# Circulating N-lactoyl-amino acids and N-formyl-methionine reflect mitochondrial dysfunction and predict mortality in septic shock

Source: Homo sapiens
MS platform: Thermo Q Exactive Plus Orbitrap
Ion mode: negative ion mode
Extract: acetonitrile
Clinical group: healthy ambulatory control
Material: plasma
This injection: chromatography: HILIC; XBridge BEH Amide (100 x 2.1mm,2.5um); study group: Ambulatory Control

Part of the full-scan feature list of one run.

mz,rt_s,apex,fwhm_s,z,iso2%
540.924,332,9.6e4,6,-,-
519.884,332,9.2e4,7,-,-
187.014,332,8.5e4,5,-,-
617.861,332,8.1e4,7,-,-
677.904,332,8.0e4,5,-,-
592.831,332,7.7e4,10,-,-
258.964,332,7.5e4,10,-,-
386.961,332,7.1e4,6,-,-
134.047,332,6.8e4,21,-,-
199.038,332,6.7e4,10,-,-
844.829,332,6.5e4,6,-,-
353.165,332,6.1e4,8,-,-
102.038,332,4.6e4,27,-,-
356.941,334,3.5e5,9,-,-
454.919,334,3.0e5,9,-,-
338.929,334,3.0e5,12,-,-
157.003,334,3.0e5,10,-,-
409.915,334,2.8e5,10,-,-
237.953,334,2.2e5,10,-,-
433.907,334,2.1e5,9,-,-
786.790,334,2.1e5,10,-,-
89.038,334,1.8e5,6,-,-
484.938,334,1.7e5,7,-,-
168.018,334,1.5e5,5,-,-
510.885,334,1.2e5,8,-,-
589.838,334,1.0e5,13,-,-
340.928,334,8.4e4,10,-,-
785.791,334,7.8e4,10,-,-
313.936,334,5.2e4,12,-,-
824.724,334,4.9e4,10,-,-
396.876,334,4.1e4,14,-,-
260.076,335,5.8e5,6,-,-
257.066,335,4.5e5,6,-,-
604.866,335,3.7e5,12,-,-
157.013,335,3.3e5,9,-,-
423.994,335,3.0e5,6,-,-
132.947,335,3.0e5,14,-,-
326.016,335,2.9e5,5,-,-
263.095,335,2.9e5,6,-,-
590.833,335,2.6e5,13,-,-
436.906,335,1.9e5,12,-,-
156.971,335,1.6e5,15,-,-
650.853,335,1.6e5,12,-,-
427.012,335,1.4e5,5,-,-
329.035,335,1.4e5,5,-,-
168.078,335,1.3e5,12,-,-
363.973,335,1.2e5,5,-,-
644.801,335,1.2e5,13,-,-
265.995,335,1.1e5,7,-,-
171.007,335,8.4e4,13,-,-
391.897,335,8.0e4,12,-,-
435.905,335,7.8e4,8,-,-
213.039,335,7.0e4,7,-,-
453.906,335,6.9e4,12,-,-
840.754,335,6.8e4,9,-,-
490.857,336,6.0e5,15,1,32
156.968,336,2.4e5,13,-,-
248.000,336,1.4e5,6,-,-
742.778,336,1.3e5,12,-,-
293.919,336,9.9e4,16,-,-
181.072,336,7.2e4,9,-,-
124.007,336,5.7e4,9,-,-
271.071,337,4.0e5,5,-,-
238.093,337,2.9e5,7,-,-
150.023,337,2.3e5,11,-,-
244.114,337,1.4e5,15,-,-
145.062,337,1.4e5,7,-,-
221.031,337,1.4e5,5,-,-
201.124,337,1.1e5,5,-,-
214.024,337,9.9e4,6,-,-
265.075,337,8.1e4,13,-,-
215.015,337,5.6e4,13,-,-
178.072,337,5.2e4,5,-,-
179.038,338,5.4e5,7,-,-
286.060,338,2.7e5,7,-,-
314.005,338,1.9e5,5,-,-
199.013,338,1.7e5,5,-,-
200.054,338,1.6e5,4,-,-
292.081,338,1.4e5,6,-,-
296.882,338,1.1e5,13,-,-
384.038,338,1.0e5,5,-,-
116.047,338,1.0e5,5,-,-
214.960,338,7.6e4,7,-,-
267.091,338,7.6e4,8,-,-
352.868,338,7.4e4,8,-,-
157.062,338,6.3e4,7,-,-
144.067,338,6.3e4,8,-,-
100.004,338,5.9e4,9,-,-
726.746,338,5.5e4,6,-,-
125.036,338,4.5e4,8,-,-
199.002,339,4.5e5,6,-,-
327.153,339,3.9e5,6,1,-
129.019,339,3.1e5,11,-,-
212.160,339,3.0e5,6,-,-
350.870,339,2.7e5,9,-,-
155.046,339,2.1e5,7,-,-
351.961,339,2.0e5,5,-,-
318.096,339,1.8e5,6,-,-
288.213,339,1.8e5,4,-,-
196.926,339,1.5e5,11,-,-
256.086,339,1.2e5,4,-,-
394.955,339,1.1e5,5,-,-
296.979,339,9.6e4,5,-,-
330.108,339,9.1e4,5,-,-
90.010,339,7.8e4,31,-,-
92.026,339,7.1e4,31,-,-
492.837,339,6.9e4,8,-,-
449.938,339,6.4e4,5,-,-
252.893,341,4.3e5,8,-,-
253.984,341,3.2e5,6,-,-
197.034,341,2.5e5,5,-,-
303.131,341,2.0e5,6,-,-
119.048,341,1.8e5,7,-,-
91.030,341,1.8e5,14,-,-
182.970,341,1.7e5,5,-,-
219.003,341,1.7e5,6,-,-
95.986,341,1.7e5,7,-,-
203.104,341,1.1e5,5,-,-
254.891,341,1.0e5,13,-,-
394.859,341,9.5e4,19,-,-
432.815,341,8.4e4,5,-,-
373.126,341,8.2e4,5,-,-
336.914,341,7.3e4,5,-,-
283.264,341,6.8e4,12,-,-
280.947,341,6.0e4,5,-,-
309.951,341,5.9e4,5,-,-
87.020,341,4.8e4,11,-,-
255.982,341,4.5e4,5,-,-
118.958,341,3.0e4,6,-,-
105.019,342,4.8e5,8,-,-
236.861,342,4.6e5,5,-,-
116.960,342,3.8e5,7,-,-
117.019,342,3.1e5,6,-,-
160.949,342,2.2e5,7,-,-
334.839,342,2.0e5,5,-,-
530.792,342,5.5e4,5,-,-
112.041,342,5.3e4,7,-,-
336.837,342,5.2e4,6,-,-
223.138,342,4.9e4,5,-,-
450.845,342,4.2e4,6,-,-
132.067,343,4.4e5,5,-,-
103.004,343,2.9e5,4,-,-
112.986,343,1.2e5,15,-,-
220.887,343,8.0e4,4,-,-
191.020,344,5.8e5,7,-,-
196.983,344,5.1e5,5,-,-
172.002,344,3.3e5,4,-,-
336.971,344,2.8e5,5,-,-
82.954,344,7.3e4,4,-,-
98.949,344,4.1e4,6,-,-
360.990,345,6.0e5,5,-,-
198.027,345,3.2e5,5,-,-
114.017,345,3.0e5,5,-,-
139.013,345,1.4e5,5,-,-
648.046,346,5.9e5,5,-,-
650.054,346,5.9e5,5,-,-
442.993,346,4.7e5,8,-,-
590.968,346,4.3e5,9,-,-
364.060,346,4.2e5,6,-,-
672.971,346,4.1e5,8,-,-
508.964,346,3.4e5,7,-,-
171.028,346,3.0e5,32,-,-
446.064,346,2.9e5,6,-,-
360.027,346,2.8e5,5,-,-
524.996,346,2.8e5,6,-,-
362.034,346,2.6e5,5,-,-
528.066,346,2.2e5,6,-,-
278.024,346,1.8e5,6,-,-
255.056,346,1.2e5,7,-,-
141.033,348,5.1e5,13,-,-
144.025,348,3.0e5,33,-,-
813.016,348,2.9e5,9,-,-
754.974,348,2.6e5,6,-,-
836.977,348,2.2e5,6,-,-
141.041,349,5.2e5,7,-,-
739.502,349,3.2e5,7,-,-
174.037,349,2.4e5,24,-,-
280.979,349,2.1e5,13,-,-
362.982,349,2.0e5,28,-,-
664.984,349,1.5e5,5,-,-
763.464,349,1.2e5,7,-,-
70.451,349,1.0e5,14,-,-
698.500,350,4.1e5,11,-,-
534.017,350,3.5e5,14,-,-
79.451,350,3.3e5,6,-,-
862.003,350,3.2e5,13,2,-
914.986,350,2.5e5,15,-,-
118.970,350,2.2e5,32,-,-
701.023,350,2.1e5,14,-,-
553.014,350,2.0e5,16,-,-
659.002,350,1.9e5,8,-,-
289.012,350,1.6e5,18,-,-
114.020,350,1.5e5,28,-,-
780.000,351,6.1e5,8,-,-
727.020,351,3.5e5,10,-,-
117.019,351,3.3e5,8,-,-
97.027,351,3.2e5,15,-,-
76.257,351,3.1e5,31,-,-
891.025,351,2.9e5,6,-,-
920.045,351,2.8e5,13,-,-
